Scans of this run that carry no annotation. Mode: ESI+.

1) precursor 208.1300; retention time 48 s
[84.960(1000) 143.997(445) 102.970(209) 125.986(175) 149.060(158) 208.133(111) 120.981(73) 184.970(58) 162.008(50) 203.940(15) 87.044(15) 150.065(14) 58.066(13) 174.985(11)]

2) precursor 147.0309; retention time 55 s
[124.015(1000) 123.964(338) 88.953(280) 122.020(165) 142.026(156) 84.960(148) 97.008(125) 104.046(102) 69.034(93) 123.023(54) 106.964(44) 102.970(43) 128.951(37) 64.928(33) 86.956(30) 124.974(29) 85.028(25) 78.924(23) 116.031(22) 105.955(22) 83.112(22)]

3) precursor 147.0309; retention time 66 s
[124.015(1000) 123.964(635) 122.019(188) 88.953(182) 84.960(172) 142.026(137) 104.046(62) 64.928(61) 83.013(49) 97.008(49) 123.023(36) 87.044(34) 85.029(29) 106.963(28) 69.034(28) 105.112(27) 105.954(27) 100.112(26) 76.086(26) 147.032(24) 60.044(22)]

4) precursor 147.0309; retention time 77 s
[124.015(1000) 123.964(981) 122.020(148) 64.928(126) 88.953(113) 142.026(61) 97.008(57) 84.960(56) 106.964(48) 104.046(47) 105.954(45) 147.032(36) 69.034(33) 105.043(27) 92.018(26) 102.055(26) 87.020(25) 119.087(25) 56.966(24) 58.055(23)]

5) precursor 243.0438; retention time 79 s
[197.012(1000) 215.023(361) 179.002(141) 56.965(74) 220.029(25) 82.945(23) 80.948(21)]

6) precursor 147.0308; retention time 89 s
[123.964(1000) 124.015(841) 64.928(144) 104.046(114) 92.018(106) 142.026(105) 83.013(95) 122.020(74) 84.960(43) 87.019(31) 88.952(31) 123.023(23) 97.008(22) 105.954(22) 83.050(20) 64.955(20) 55.029(18)]

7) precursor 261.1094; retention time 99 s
[261.109(1000) 90.977(172) 80.948(79) 82.945(61) 71.914(46)]

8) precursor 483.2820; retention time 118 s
[425.324(1000) 80.948(452) 426.328(128) 95.881(22)]

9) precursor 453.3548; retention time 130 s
[453.356(1000) 80.948(184) 371.162(44) 95.046(32) 82.945(29) 163.132(28) 175.922(28)]

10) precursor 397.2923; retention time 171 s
[397.290(1000) 80.948(511) 82.945(278) 379.315(134) 90.977(62) 106.880(53)]

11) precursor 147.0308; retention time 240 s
[124.015(1000) 123.964(631) 88.953(367) 122.019(200) 123.023(174) 84.960(165) 142.025(131) 97.008(110) 86.956(55) 64.927(52) 147.032(50) 106.963(45) 83.013(39) 83.049(36) 102.970(36) 85.029(34) 60.045(31) 107.900(29)]

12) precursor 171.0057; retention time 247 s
[150.014(1000) 149.940(610) 122.019(590) 148.977(239) 132.003(226) 90.903(216) 131.930(197) 130.966(104) 99.003(94) 125.961(71) 107.951(43) 149.962(37) 167.951(36) 108.914(21) 89.940(20) 104.009(19) 131.951(18) 149.980(17) 72.937(15) 151.018(14) 84.960(11) 100.112(11)]

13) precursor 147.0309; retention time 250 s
[124.015(1000) 123.964(562) 88.953(216) 64.928(149) 122.019(139) 84.960(127) 142.026(106) 104.046(96) 97.008(95) 123.023(51) 83.013(31) 102.970(31) 105.954(30) 83.049(27) 86.060(27) 72.921(24) 147.032(23) 67.946(19)]

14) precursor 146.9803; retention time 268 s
[124.015(1000) 123.964(994) 64.928(180) 104.045(140) 105.954(113) 84.960(103) 122.020(89) 97.007(48) 146.981(46) 121.967(43) 142.025(40) 92.018(38) 83.013(34) 61.040(33) 83.049(27) 60.045(27) 88.953(25) 87.019(24) 116.071(21) 95.015(21)]

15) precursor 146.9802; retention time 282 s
[123.964(1000) 124.015(586) 64.928(188) 104.046(154) 105.954(81) 142.025(68) 83.013(43) 122.019(35) 146.980(30) 84.960(24) 87.019(23) 102.989(20) 107.118(20) 69.034(19) 111.044(17) 142.036(17) 60.045(16) 59.928(13)]

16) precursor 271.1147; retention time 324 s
[271.115(1000) 80.948(281) 82.945(266) 124.087(91) 230.140(83) 215.273(47) 161.904(42)]

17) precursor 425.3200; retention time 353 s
[425.323(1000) 80.948(567) 90.977(226) 82.945(121) 183.098(56) 239.146(53) 348.682(51) 133.092(51)]

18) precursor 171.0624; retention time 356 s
[149.940(1000) 90.903(394) 131.930(366) 130.061(185) 131.081(97) 167.951(63) 150.942(29) 150.014(27) 59.061(24) 148.977(20) 100.112(18) 102.948(18) 91.904(18) 108.914(17) 70.040(16) 125.964(16) 114.055(15) 99.003(14) 126.924(14) 131.065(13) 128.143(12) 72.045(11)]

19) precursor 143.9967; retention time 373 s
[79.018(1000) 88.023(435) 70.013(179) 56.965(113) 84.960(110) 121.966(56) 102.970(24) 85.040(24) 81.014(20) 91.028(18) 80.016(16) 122.019(15) 97.028(12) 120.981(12) 61.008(11)]

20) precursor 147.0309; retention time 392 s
[124.015(1000) 123.964(967) 84.960(904) 88.952(331) 122.019(198) 83.013(180) 102.970(173) 64.928(151) 142.026(149) 92.018(130) 123.023(130) 97.008(100) 120.981(95) 143.997(95) 124.974(55) 106.963(51) 86.956(51) 64.955(46) 86.964(41) 105.955(35) 56.965(32) 118.968(31) 104.908(29) 104.046(27) 87.957(27) 102.990(27) 125.987(24) 128.951(24) 147.032(24) 69.034(23) 111.996(22) 60.045(20)]

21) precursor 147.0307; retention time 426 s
[124.015(1000) 123.964(407) 88.953(291) 122.019(228) 142.025(160) 97.007(143) 84.960(130) 86.956(71) 106.963(69) 64.928(64) 123.023(49) 104.045(48) 85.029(39) 69.034(38) 87.044(34) 103.038(32) 120.023(32) 142.035(30) 125.986(30) 87.956(29) 57.034(27) 125.018(27) 61.920(25)]

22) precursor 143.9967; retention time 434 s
[84.960(1000) 79.018(619) 88.023(365) 122.019(244) 102.970(235) 120.981(117) 56.965(104) 70.013(89) 85.040(49) 121.966(46) 120.024(41) 97.028(29) 97.008(21) 143.997(17) 81.014(15) 125.986(11) 59.061(11) 90.020(11) 99.044(10) 80.016(10) 85.963(10)]

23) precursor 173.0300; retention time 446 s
[150.014(1000) 122.019(557) 149.940(421) 132.004(189) 148.977(183) 131.930(145) 90.903(140) 130.966(112) 99.003(99) 125.961(43) 107.950(33) 89.940(29) 167.951(17) 100.112(17) 173.030(15) 97.008(15) 130.061(14) 104.008(14) 84.960(13) 108.914(10)]

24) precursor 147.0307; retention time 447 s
[124.015(1000) 123.964(561) 84.960(190) 122.019(164) 142.025(115) 64.928(111) 88.953(111) 97.008(56) 123.022(54) 83.013(46) 102.970(44) 104.045(39) 106.963(35) 85.028(25) 87.988(25) 92.018(25) 86.956(21) 74.976(20)]

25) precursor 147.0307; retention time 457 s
[124.015(1000) 123.964(802) 84.960(177) 142.026(153) 64.928(143) 88.953(134) 122.019(127) 97.008(56) 104.045(54) 123.023(53) 102.970(46) 105.954(44) 61.040(35) 147.031(35) 106.963(33) 92.018(32) 102.990(31) 83.013(31) 63.026(26) 86.097(25) 143.059(24) 56.002(20)]

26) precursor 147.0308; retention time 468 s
[124.015(1000) 123.964(861) 64.928(164) 122.019(152) 142.026(148) 88.953(124) 84.960(110) 104.046(103) 83.013(100) 105.954(97) 97.008(40) 61.040(34) 60.045(34) 87.019(25) 53.905(19)]

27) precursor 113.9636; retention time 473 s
[71.029(1000) 72.937(237) 80.035(235) 90.948(125) 96.081(78) 70.065(50) 113.963(46) 100.024(42) 91.001(41) 62.024(35) 108.958(28) 90.001(28) 72.081(27) 69.070(26) 100.005(24) 59.061(14) 79.054(14) 83.060(12) 68.050(12) 86.060(12) 73.076(10)]

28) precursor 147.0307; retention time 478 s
[124.015(1000) 123.964(996) 142.025(190) 104.045(157) 64.928(148) 84.960(136) 83.013(101) 88.953(50) 97.007(35) 122.019(34) 105.954(34) 69.034(33) 60.045(30) 147.031(30) 102.989(29) 61.040(29) 78.997(28) 121.966(27) 87.019(27) 92.018(23) 51.004(22) 64.955(22) 51.911(19)]

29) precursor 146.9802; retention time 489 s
[123.964(1000) 124.015(614) 64.928(204) 104.046(140) 122.019(93) 83.013(92) 142.025(89) 105.954(50) 146.981(37) 87.019(36) 92.018(36) 61.040(34) 97.008(33) 84.960(33) 88.952(27) 123.023(27) 122.969(25) 60.045(25) 64.955(22) 88.987(22) 104.018(22)]

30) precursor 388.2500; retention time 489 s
[89.060(1000) 133.086(718) 80.948(380) 371.228(231) 177.112(107) 279.155(65) 79.907(63)]

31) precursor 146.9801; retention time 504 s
[123.964(1000) 124.015(427) 64.928(169) 104.046(164) 105.954(69) 61.040(44) 92.018(43) 142.025(34) 146.980(32) 83.013(30) 121.966(21) 93.984(21)]

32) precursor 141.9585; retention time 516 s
[79.018(1000) 88.023(653) 70.013(134) 56.965(83) 113.964(58) 97.028(37) 131.974(35) 99.092(32) 58.066(30) 72.937(27) 59.061(26) 101.071(21) 90.948(18) 118.967(14) 56.943(13) 85.040(12) 112.087(11) 102.034(11)]

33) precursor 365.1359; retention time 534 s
[365.136(1000) 80.948(662) 82.945(123) 138.907(67) 224.977(57) 228.148(53) 91.928(52)]

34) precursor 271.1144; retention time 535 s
[271.115(1000) 80.948(309) 82.945(115) 230.140(99) 57.070(57)]

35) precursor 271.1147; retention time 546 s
[271.115(1000) 80.948(318) 82.945(308) 230.142(110) 148.088(61) 211.818(56) 54.012(44)]

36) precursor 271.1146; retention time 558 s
[271.114(1000) 80.948(219) 230.141(173) 82.945(156) 124.087(77) 184.890(45) 189.114(44) 57.070(39) 225.112(39) 99.886(36)]

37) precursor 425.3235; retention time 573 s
[425.324(1000) 80.948(116) 284.812(35) 201.798(28) 339.190(26) 93.869(24) 179.218(23) 82.070(21)]

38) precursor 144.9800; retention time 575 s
[121.966(1000) 62.929(177) 85.040(158) 103.955(87) 144.982(63) 59.061(48) 60.045(33) 100.112(32) 104.045(20) 86.060(19) 122.970(13)]

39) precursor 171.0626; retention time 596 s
[149.940(1000) 131.930(357) 90.903(349) 130.061(250) 131.082(99) 150.940(65) 150.014(62) 155.974(36) 59.061(29) 167.951(28) 72.045(26) 108.914(25) 128.143(24) 148.944(24) 91.903(23) 114.055(23) 100.112(21) 125.963(17) 72.079(13)]

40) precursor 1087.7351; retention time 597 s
[162.076(1000) 60.045(921) 666.638(390) 300.289(350) 282.279(308) 422.107(135) 264.268(84) 575.530(82) 1013.212(82) 692.767(80) 682.919(76) 106.011(75) 699.829(74) 80.948(73) 106.049(66) 114.113(65) 89.968(61) 59.888(49)]

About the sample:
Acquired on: Q Exactive
Run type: blank
Method: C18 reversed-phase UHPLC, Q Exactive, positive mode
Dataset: EMP 500 Metabolomics
Accession: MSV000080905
